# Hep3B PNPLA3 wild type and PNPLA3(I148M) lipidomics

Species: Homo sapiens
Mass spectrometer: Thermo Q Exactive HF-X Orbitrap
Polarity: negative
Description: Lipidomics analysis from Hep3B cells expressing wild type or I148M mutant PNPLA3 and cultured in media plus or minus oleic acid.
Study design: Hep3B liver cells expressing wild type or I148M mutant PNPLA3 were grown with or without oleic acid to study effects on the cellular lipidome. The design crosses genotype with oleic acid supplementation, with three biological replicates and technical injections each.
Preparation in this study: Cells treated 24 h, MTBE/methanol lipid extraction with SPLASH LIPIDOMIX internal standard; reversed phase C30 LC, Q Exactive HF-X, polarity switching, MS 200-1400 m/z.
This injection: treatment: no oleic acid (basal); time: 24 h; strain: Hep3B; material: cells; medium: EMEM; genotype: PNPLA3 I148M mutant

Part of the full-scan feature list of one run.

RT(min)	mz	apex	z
22.77	714.8444	5.2e4	-
22.77	779.7473	3.7e4	-
22.78	249.0341	7.5e4	-
22.78	248.9483	5.7e4	-
22.90	841.6276	4.3e4	-
22.92	235.9306	3.7e4	-
22.95	249.0363	4.3e4	-
23.07	1044.8561	4.4e4	-
23.10	816.6071	4.0e4	-
23.15	717.6114	5.3e4	-
23.15	723.6265	4.0e4	-
23.15	713.5377	3.9e4	-
23.18	649.5109	5.2e4	-
23.20	471.4042	6.4e4	-
23.20	795.6346	5.3e4	-
23.23	462.3226	6.8e4	-
23.23	249.0355	3.6e4	-
23.26	844.5955	9.3e4	-
23.28	687.4848	4.5e4	-
23.29	555.4990	3.4e5	-
23.29	214.3880	7.8e4	-
23.31	743.5954	1.9e5	1
23.31	569.5153	6.9e4	-
23.32	513.4519	1.2e5	-
23.32	714.6238	1.0e5	-
23.32	249.0301	7.8e4	-
23.32	582.5305	5.7e4	-
23.32	541.4642	5.4e4	-
23.32	369.3374	4.9e4	-
23.32	386.9399	3.9e4	-
23.33	453.4313	3.0e5	1
23.33	709.6465	3.0e5	-
23.33	397.3686	1.7e5	-
23.33	732.6249	6.0e4	-
23.33	810.9098	4.2e4	-
23.33	203.9285	4.0e4	-
23.33	691.6977	3.9e4	-
23.35	499.4356	3.1e5	-
23.35	467.4468	2.9e5	1
23.35	495.4784	2.9e5	-
